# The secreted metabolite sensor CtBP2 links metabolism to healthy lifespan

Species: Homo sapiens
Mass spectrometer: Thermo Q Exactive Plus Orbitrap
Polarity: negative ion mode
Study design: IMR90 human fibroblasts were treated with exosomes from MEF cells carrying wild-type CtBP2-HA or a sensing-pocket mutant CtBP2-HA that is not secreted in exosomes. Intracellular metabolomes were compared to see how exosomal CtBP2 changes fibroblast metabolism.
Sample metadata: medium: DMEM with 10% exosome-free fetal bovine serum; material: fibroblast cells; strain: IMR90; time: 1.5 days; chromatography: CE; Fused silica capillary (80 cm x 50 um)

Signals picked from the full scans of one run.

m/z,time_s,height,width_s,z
662.602,348,1.7e5,3,1
73.569,348,1.3e5,2,-
758.089,348,1.2e5,3,1
540.053,348,1.2e5,3,1
993.657,348,6.1e4,2,2
682.014,348,5.5e4,3,1
1042.645,348,4.0e4,3,2
73.680,348,2.0e4,3,-
782.061,348,7.7e3,4,1
710.095,348,6.1e3,2,-
84.567,348,5.3e3,3,-
858.056,349,1.4e5,4,1
84.455,349,2.4e4,3,-
760.580,349,6.5e3,3,-
744.103,349,5.4e3,3,-
95.342,349,4.9e3,4,-
108.996,349,3.7e4,8,-
76.970,349,1.8e4,5,-
957.036,349,1.2e4,5,-
907.546,349,5.2e3,3,-
274.141,350,1.8e4,3,-
75.561,351,1.7e4,2,-
260.125,351,8.8e3,6,-
202.083,351,7.3e3,4,-
492.194,351,6.4e3,3,-
352.890,351,6.0e3,48,-
216.099,351,5.6e3,4,-
610.799,352,2.3e4,49,-
158.925,352,1.1e4,51,-
76.970,352,1.8e4,2,-
98.974,353,6.9e3,18,-
447.209,353,5.3e3,3,-
567.701,354,9.1e3,4,2
560.693,354,5.7e3,4,2
292.914,354,5.5e3,8,-
586.854,354,1.4e4,40,-
390.900,355,6.1e4,50,-
488.877,355,3.1e4,49,-
207.044,355,1.4e4,4,-
258.146,355,1.1e4,4,-
243.171,355,9.2e3,4,1
305.021,355,5.6e3,4,-
194.946,355,2.8e5,51,-
292.923,355,1.4e5,50,-
174.947,355,4.6e4,8,-
176.936,355,4.0e4,6,-
108.996,355,4.0e4,2,-
433.193,355,6.4e3,3,-
196.950,355,5.7e3,50,-
181.072,356,1.3e5,4,1
279.048,356,4.4e4,4,-
241.093,356,3.4e4,4,1
377.025,356,2.0e4,4,-
75.561,356,1.7e4,4,-
216.928,356,8.9e3,51,-
412.882,356,6.9e3,49,-
314.905,356,6.2e3,50,-
98.974,356,7.0e3,4,-
583.259,357,5.3e3,4,1
485.282,358,3.9e4,5,1
244.130,358,8.2e3,5,1
547.282,358,5.5e3,4,1
229.156,358,1.4e4,4,1
479.196,358,8.3e3,3,1
175.072,358,6.2e3,4,-
421.157,358,5.6e3,3,-
404.167,358,5.4e3,5,1
108.996,359,3.8e4,16,-
487.665,359,7.9e3,3,1
201.124,359,6.3e3,4,-
444.118,359,5.7e3,3,-
307.114,360,2.5e4,3,1
76.970,360,1.8e4,12,-
405.091,360,1.2e4,3,1
439.157,360,9.2e3,3,-
96.960,360,2.9e4,9,-
487.100,360,1.7e4,3,1
547.121,360,1.7e4,3,1
585.076,360,1.3e4,3,1
683.053,360,5.0e3,3,-
96.960,361,3.7e4,5,-
145.062,361,1.4e4,4,-
98.974,361,6.6e3,10,-
110.985,361,8.6e3,38,-
445.157,361,8.3e3,3,1
231.135,361,6.8e3,4,-
187.108,362,1.5e4,3,1
217.119,362,7.1e4,4,1
315.096,362,1.1e4,4,1
583.071,363,1.3e4,3,1
412.146,363,5.1e3,3,-
387.117,364,8.6e4,4,1
485.094,364,1.3e4,3,1
173.093,364,7.7e3,4,-
448.112,365,1.5e4,4,-
315.254,365,7.7e3,4,1
254.913,365,6.3e3,51,-
96.968,365,5.8e3,4,-
176.936,366,3.4e4,13,-
94.981,366,4.8e4,6,-
376.101,366,2.9e4,3,1
75.561,366,1.7e4,2,-
425.138,366,1.5e4,4,1
474.078,366,7.0e3,3,-
203.104,366,6.5e3,3,-
76.970,367,1.8e4,3,-
379.172,367,5.7e3,4,-
543.029,368,4.0e4,3,1
154.947,368,6.7e3,42,-
836.962,368,6.3e3,3,1
445.053,368,2.3e5,3,1
641.006,368,2.2e4,3,1
738.983,368,1.6e4,3,-
418.102,369,1.1e4,4,-
135.045,369,6.2e3,2,1
432.856,370,8.7e3,49,-
308.125,370,5.8e3,3,1
135.045,370,1.1e4,2,1
445.126,370,9.7e3,4,2
429.058,370,9.2e3,3,-
510.859,370,6.6e3,11,-
397.226,370,4.9e3,3,-
297.243,371,1.6e4,5,1
334.879,371,1.4e4,49,1
94.981,371,5.0e4,3,-
76.970,371,1.9e4,5,-
295.227,371,6.0e3,4,1
108.996,372,3.8e4,4,-
236.902,372,1.2e4,50,-
383.112,372,8.7e3,3,-
414.845,372,6.1e3,49,-
342.119,372,5.9e3,3,1
512.822,373,1.9e4,49,-
557.159,373,4.9e3,3,-
176.936,374,3.1e4,3,-
131.046,374,2.2e4,4,-
378.080,374,5.6e3,3,-
277.155,374,1.2e4,3,1
386.236,374,9.4e3,5,1
280.103,374,8.9e3,3,-
271.228,374,6.4e3,4,-
229.023,374,5.8e3,4,-
76.970,375,1.7e4,2,-
286.060,375,1.6e4,3,1
108.996,375,3.5e4,4,-
98.974,375,7.5e3,19,-
176.936,376,3.4e4,7,-
335.075,376,1.3e4,3,-
273.120,376,9.2e3,3,-
378.134,376,6.8e3,4,-
326.124,377,1.1e4,3,1
76.970,377,1.8e4,3,-
333.059,378,2.0e5,3,1
431.036,378,2.5e4,3,1
529.012,378,1.5e4,4,-
626.990,378,1.2e4,3,-
377.113,379,1.7e4,3,1
364.118,379,1.2e4,3,1
475.090,379,4.9e3,3,-
75.561,380,2.0e4,20,-
378.097,380,1.5e4,4,1
376.118,380,1.0e4,3,1
353.200,380,7.2e3,4,1
265.119,380,4.9e3,3,-
324.093,380,4.5e4,3,1
108.996,380,3.9e4,7,-
231.135,380,1.3e4,4,1
422.070,380,1.1e4,3,1
520.047,380,7.5e3,3,-
307.114,381,9.9e4,3,1
289.165,381,3.7e4,3,1
405.091,381,3.5e4,3,1
503.068,381,1.6e4,3,1
601.045,381,1.4e4,3,1
187.072,381,8.6e3,3,-
699.021,381,6.5e3,3,-
618.024,381,5.9e3,3,-
181.029,381,5.1e3,5,-
308.098,382,1.4e5,4,1
406.075,382,4.2e4,4,1
291.120,382,7.9e3,3,-
504.052,382,2.5e4,4,1
602.028,382,2.4e4,4,1
277.181,382,6.9e3,3,-
441.068,382,6.4e3,3,-
343.091,383,5.2e4,3,1
269.212,383,1.2e4,4,1
246.109,383,8.6e3,3,-
700.006,383,5.9e3,4,-
94.981,383,5.1e4,10,-
181.072,383,2.1e4,2,-
390.097,383,1.7e4,3,1
241.093,383,5.0e3,2,-
251.104,384,5.4e3,3,-
290.088,385,2.2e4,3,1
388.065,385,8.9e3,4,-
257.150,385,6.2e3,3,-
76.970,385,1.9e4,8,-
371.059,385,8.3e3,3,-
108.996,386,3.8e4,3,-
